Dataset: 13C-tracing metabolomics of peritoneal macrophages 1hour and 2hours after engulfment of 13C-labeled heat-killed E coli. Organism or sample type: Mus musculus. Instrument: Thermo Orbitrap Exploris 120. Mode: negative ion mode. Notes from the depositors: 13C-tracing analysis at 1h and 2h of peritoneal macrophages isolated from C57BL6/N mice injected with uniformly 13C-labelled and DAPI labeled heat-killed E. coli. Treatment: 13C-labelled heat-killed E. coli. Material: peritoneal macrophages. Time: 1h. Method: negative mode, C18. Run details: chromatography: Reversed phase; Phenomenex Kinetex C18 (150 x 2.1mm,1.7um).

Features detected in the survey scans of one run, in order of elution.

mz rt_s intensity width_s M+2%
420.287 123 7.8e4 2 -
135.945 123 7.6e4 2 -
919.459 123 4.9e5 2 -
165.019 123 1.3e5 5 -
967.016 123 1.2e5 4 -
297.244 123 9.4e4 2 -
433.336 123 8.8e4 3 -
614.358 123 7.5e4 2 -
389.288 124 2.0e5 3 -
358.126 124 1.5e5 3 -
255.160 124 1.0e5 2 -
435.163 124 1.0e5 2 -
280.061 124 8.7e4 2 -
195.139 124 4.4e5 1 -
299.081 124 2.3e5 8 -
868.607 124 2.0e5 12 -
445.138 124 2.0e5 8 -
664.065 124 2.0e5 1 -
74.007 124 1.7e5 1 -
497.129 124 1.7e5 12 -
932.968 124 1.6e5 1 -
160.038 124 1.3e5 2 -
312.117 124 1.3e5 6 -
121.016 124 1.1e5 2 -
311.117 124 7.8e5 11 -
804.576 124 5.6e5 14 -
473.218 124 5.5e5 1 -
431.220 124 4.0e5 1 -
375.278 124 3.9e5 7 -
787.926 124 2.1e5 5 -
65.014 124 1.6e5 5 -
93.824 124 1.5e5 5 -
390.292 124 1.4e5 10 -
814.555 124 1.3e5 4 -
764.523 124 1.3e5 10 -
781.420 124 1.2e5 3 -
700.528 124 1.1e5 4 -
457.818 124 7.8e4 1 -
489.278 124 6.7e5 2 -
757.915 124 3.9e5 5 -
403.252 124 2.7e5 10 -
871.691 124 2.6e5 9 -
439.273 124 2.5e5 1 -
958.517 124 2.0e5 4 -
358.242 124 1.6e5 1 -
966.514 124 1.5e5 2 -
228.991 124 1.2e5 17 -
191.108 124 1.1e5 1 -
780.567 124 9.1e4 3 -
853.615 124 8.3e4 2 -
143.071 124 7.7e4 6 -
347.094 125 5.3e5 10 -
223.134 125 2.9e5 2 -
375.281 125 2.7e5 5 -
349.091 125 2.5e5 6 -
421.263 125 1.7e5 10 -
783.901 125 1.5e5 8 -
945.510 125 1.3e5 2 -
461.250 125 1.2e5 2 -
237.098 125 1.0e5 2 -
805.579 125 2.6e5 12 -
187.098 125 1.5e5 7 -
828.612 125 1.4e5 7 -
341.233 125 1.2e5 2 -
285.207 125 7.7e5 2 -
369.259 125 1.1e5 2 -
819.595 125 7.0e5 21 -
793.580 125 6.4e5 20 -
765.913 125 5.8e5 8 -
299.223 125 3.5e5 1 -
169.123 125 3.4e5 3 -
371.244 125 2.9e5 2 -
826.597 125 2.2e5 7 -
378.301 125 1.9e5 8 -
390.328 125 1.7e5 4 -
702.508 125 1.6e5 2 -
959.019 125 1.5e5 7 -
872.694 125 1.5e5 6 -
763.588 125 1.3e5 4 -
335.223 125 1.1e5 4 -
844.607 126 6.5e5 20 -
758.417 126 4.6e5 3 -
830.592 126 2.3e5 13 -
93.824 126 1.7e5 2 -
132.868 126 1.7e5 17 -
813.472 126 1.6e5 4 -
869.610 126 1.6e5 4 -
716.524 126 1.2e5 7 -
389.237 126 9.1e4 3 -
747.566 126 3.2e5 8 -
779.563 126 2.1e5 10 -
207.139 126 1.9e5 3 -
341.091 126 1.5e5 4 -
80.002 126 1.4e5 3 -
434.266 126 1.3e5 2 -
365.233 126 1.2e5 2 -
391.253 126 1.1e5 2 -
869.675 126 9.1e4 4 -
241.181 126 5.5e5 5 -
820.968 126 2.3e5 9 -
489.147 126 1.9e5 6 -
358.122 126 1.6e5 11 -
92.928 126 1.3e5 4 -
423.153 126 9.6e4 3 -
377.273 126 9.0e4 1 -
112.015 126 8.6e4 5 -
120.032 127 4.8e5 56 -
631.516 127 3.4e5 1 -
389.283 127 2.2e5 2 -
820.598 127 2.1e5 15 -
523.295 127 2.1e5 1 -
372.142 127 1.5e5 1 -
541.306 127 1.4e5 2 -
763.532 127 1.4e5 2 -
431.105 127 1.3e5 6 -
361.242 127 1.2e5 4 -
240.077 127 1.2e5 2 -
291.200 127 1.0e5 3 -
96.020 127 8.3e4 2 -
571.327 127 3.1e5 1 -
783.501 127 1.9e5 5 -
802.559 127 1.8e5 7 -
852.612 127 1.6e5 10 -
448.167 127 1.5e5 5 -
393.223 127 1.5e5 2 -
431.177 127 1.4e5 6 -
738.508 127 1.3e5 11 -
202.076 127 1.2e5 3 -
513.238 127 1.0e5 1 -
585.492 127 3.7e5 2 -
561.401 127 2.5e5 2 -
343.231 127 1.1e5 5 -
767.418 127 1.1e5 2 -
373.135 127 1.7e5 7 -
420.153 128 7.4e5 16 -
447.172 128 2.9e5 6 -
167.144 128 2.2e5 2 -
118.927 128 2.2e5 7 -
747.517 128 2.0e5 8 -
253.181 128 1.7e5 1 -
219.088 128 1.6e5 6 -
368.163 128 1.2e5 4 -
468.234 128 1.1e5 4 -
795.923 128 2.2e5 4 -
345.168 128 1.6e5 4 -
857.675 128 1.6e5 8 -
813.472 128 1.5e5 3 -
491.360 128 1.4e5 8 -
826.561 128 1.4e5 2 -
439.183 128 1.3e5 6 -
407.283 128 1.3e5 2 -
257.212 128 7.1e5 3 -
158.939 128 3.4e5 9 -
429.333 128 2.9e5 2 -
97.579 128 1.4e5 4 -
802.597 128 1.3e5 11 -
613.399 128 1.1e5 4 -
241.074 128 1.0e5 3 -
758.579 128 8.9e4 3 -
194.082 128 3.0e5 1 -
455.268 128 3.0e5 12 -
355.107 128 2.2e5 4 -
372.139 128 1.8e5 5 -
590.339 128 1.8e5 5 -
327.218 128 1.8e5 2 -
375.314 128 1.7e5 7 -
435.278 128 1.5e5 9 -
222.125 128 1.3e5 3 -
213.150 128 1.2e5 2 -
593.389 128 1.2e5 4 -
228.991 128 9.6e4 3 -
524.278 129 3.5e5 2 -
742.539 129 1.9e5 9 -
348.266 129 1.8e5 12 -
814.557 129 1.6e5 3 -
821.567 129 1.5e5 9 -
390.292 129 1.5e5 10 -
199.170 129 1.2e5 5 -
367.161 129 7.3e5 14 -
378.294 129 5.3e5 16 -
412.170 129 4.7e5 11 -
417.268 129 3.7e5 15 -
311.223 129 2.7e5 5 -
93.824 129 2.0e5 4 -
841.578 129 2.0e5 15 -
788.428 129 1.9e5 6 -
702.508 129 1.8e5 5 -
794.583 129 1.7e5 3 -
138.890 129 1.2e5 4 -
739.535 129 1.1e5 2 -
76.300 129 8.8e4 4 -
357.247 129 3.0e5 7 -
227.202 129 2.1e5 2 -
237.098 129 1.7e5 4 -
161.914 129 1.7e5 15 -
379.235 129 1.4e5 4 -
770.529 129 1.4e5 5 -
385.171 129 1.3e5 1 -
587.239 129 1.2e5 5 -
369.267 129 1.1e5 2 -
479.118 129 3.9e5 8 -
422.151 129 2.7e5 10 -
253.144 129 2.4e5 2 -
389.256 129 1.6e5 5 -
381.241 129 1.5e5 4 -
595.370 129 1.3e5 2 -
384.177 129 1.3e5 4 -
71.014 129 1.2e5 2 -
540.328 129 1.2e5 2 -
378.250 130 2.1e5 2 -
413.197 130 1.9e5 3 -
776.561 130 1.4e5 4 -
325.133 130 1.4e5 4 -
291.200 130 1.3e5 2 -
430.871 130 7.3e5 2 -
83.050 130 5.1e5 2 -
408.269 130 5.0e5 15 -
426.876 130 4.7e5 2 -
731.569 130 3.1e5 2 -
127.040 130 3.1e5 2 -
390.329 130 2.6e5 6 -
665.449 130 2.4e5 1 -
389.346 130 2.2e5 6 -
439.255 130 2.2e5 16 -
339.179 130 1.9e5 2 -
781.591 130 1.3e5 3 -
501.110 130 8.4e4 3 -
243.197 130 6.8e5 2 -
353.207 130 5.9e5 14 -
509.261 130 5.5e5 12 -
464.851 130 3.6e5 1 -
318.905 130 2.6e5 2 -
316.908 130 2.6e5 1 -
390.276 130 2.3e5 15 -
452.294 130 2.3e5 7 -
423.146 130 2.2e5 5 -
183.139 130 2.1e5 5 -
385.154 130 2.1e5 8 -
65.275 130 2.0e5 1 -
623.347 130 2.0e5 1 -
481.115 130 1.8e5 2 -
466.848 130 1.8e5 2 -
614.358 130 1.6e5 5 -
242.176 130 9.6e4 4 -
202.076 130 9.6e4 3 -
735.501 130 9.6e4 2 -
653.358 131 5.8e5 10 -
389.285 131 5.2e5 13 -
225.150 131 4.5e5 3 -
375.257 131 3.3e5 3 -
490.892 131 3.1e5 2 -
419.283 131 2.8e5 16 -
476.876 131 2.4e5 1 -
488.895 131 2.3e5 2 -
787.926 131 1.9e5 3 -
503.163 131 1.9e5 11 -
241.217 131 1.8e5 6 -
792.532 131 1.6e5 5 -
363.274 131 1.5e5 8 -
112.999 131 1.5e5 2 -
91.305 131 1.2e5 6 -
121.016 131 9.3e4 3 -
762.585 131 3.8e5 16 -
521.397 131 3.7e5 7 -
457.211 131 3.6e5 11 -
545.264 131 2.8e5 4 -
703.598 131 2.0e5 3 -
421.299 131 1.9e5 11 -
821.469 131 1.5e5 2 -
236.096 131 1.3e5 2 -
371.084 131 1.0e5 4 -
393.223 131 1.0e5 2 -
307.200 131 5.5e5 11 -
314.078 131 5.1e5 1 -
297.047 131 3.7e5 1 -
479.322 131 2.2e5 8 -
377.273 131 2.1e5 5 -
78.919 131 7.2e5 23 -
372.294 131 2.1e5 4 -
613.400 131 2.0e5 3 -
421.157 131 1.5e5 8 -
403.325 132 5.3e5 16 -
645.531 132 4.2e5 2 -
839.487 132 3.6e5 1 -
537.310 132 2.4e5 2 -
522.391 132 1.7e5 7 -
425.176 132 1.7e5 8 -
447.244 132 1.4e5 4 -
597.021 132 1.4e5 1 -
80.002 132 1.2e5 2 -
362.282 132 7.3e5 12 -
611.037 132 4.3e5 2 -
579.411 132 3.6e5 1 -
501.220 132 1.5e5 4 -
367.245 132 1.2e5 4 -
135.044 132 1.2e5 1 -
240.081 132 1.1e5 2 -
347.262 132 7.6e5 15 -
381.195 132 5.3e5 10 -
815.487 132 4.7e5 1 -
845.611 132 4.4e5 7 -
602.346 132 3.7e5 3 -
677.449 132 3.7e5 9 -
389.340 132 3.0e5 9 -
590.446 132 2.7e5 2 -
409.262 132 2.3e5 13 -
593.390 132 2.1e5 8 -
476.278 132 1.8e5 4 -
570.332 132 1.8e5 1 -
802.597 132 1.8e5 2 -
759.501 132 1.8e5 8 -
470.287 132 1.6e5 12 -
872.694 132 1.6e5 3 -
569.283 132 1.6e5 2 -
325.239 132 1.5e5 2 -
237.098 132 1.4e5 3 -
228.990 132 1.4e5 2 -
774.635 132 1.4e5 3 -
143.108 132 1.3e5 3 -
211.127 132 1.3e5 4 -
579.358 132 6.2e5 12 -
527.253 132 4.4e5 4 -
343.267 132 3.3e5 12 -
339.236 132 2.2e5 11 -
513.356 132 2.2e5 1 -
123.902 132 1.9e5 23 -
577.432 132 1.7e5 2 -
619.489 132 1.2e5 4 -
239.165 132 1.2e5 2 -
481.302 133 3.3e5 13 -
528.273 133 3.1e5 3 -
281.249 133 2.1e5 9 -
299.045 133 1.5e5 3 -
76.300 133 1.4e5 5 -
612.331 133 1.2e5 4 -
738.541 133 2.0e5 8 -
66.010 133 1.7e5 4 -
778.596 133 1.4e5 2 -
846.616 133 1.2e5 3 -
96.168 133 4.2e5 1 -
387.294 133 3.3e5 10 -
331.284 133 2.9e5 10 -
295.228 133 2.7e5 1 -
427.190 133 2.5e5 7 -
475.382 133 2.2e5 6 -
475.392 133 1.8e5 2 -
115.040 133 1.6e5 4 -
283.228 133 1.6e5 3 -
595.371 133 1.4e5 3 -
325.079 134 1.9e5 2 -
842.591 134 1.6e5 11 -
369.158 134 1.5e5 2 -
802.558 134 1.5e5 2 -
612.404 134 4.8e5 9 -
780.593 134 4.0e5 2 -
654.360 134 3.8e5 8 -
580.360 134 3.6e5 6 -
612.387 134 2.8e5 3 -
345.283 134 2.6e5 11 -
93.824 134 1.8e5 6 -
91.305 134 1.6e5 5 -
641.572 134 1.6e5 8 -
655.355 134 1.5e5 2 -
804.612 134 1.5e5 5 -
289.166 134 1.5e5 5 -
160.038 134 1.3e5 9 -
736.518 134 6.5e5 1 -
560.436 134 6.0e5 1 -
536.406 134 4.7e5 5 -
547.422 134 4.7e5 11 -
779.590 134 4.6e5 7 -
307.205 134 4.5e5 3 -
561.438 134 3.6e5 5 -
515.235 134 2.5e5 8 -
866.591 134 2.3e5 1 -
97.327 134 2.3e5 16 -
97.579 134 1.9e5 13 -
589.470 134 1.5e5 2 -
443.178 134 1.4e5 4 -
405.304 134 6.6e5 13 -
762.529 134 5.5e5 6 -
404.292 134 4.7e5 12 -
93.501 134 4.1e5 1 -
405.286 134 3.9e5 8 -
597.368 134 3.8e5 7 -
525.201 134 3.6e5 2 -
551.363 134 2.7e5 19 -
785.670 134 1.5e5 4 -
786.672 134 1.4e5 2 -
687.579 135 5.4e5 14 -
905.518 135 4.8e5 1 -
363.185 135 3.6e5 9 -
412.173 135 3.5e5 2 -
330.292 135 2.8e5 10 -
769.535 135 2.7e5 7 -
461.349 135 2.5e5 7 -
129.056 135 1.9e5 4 -
523.217 135 1.7e5 5 -
540.329 135 1.6e5 4 -
197.155 135 4.1e5 2 -
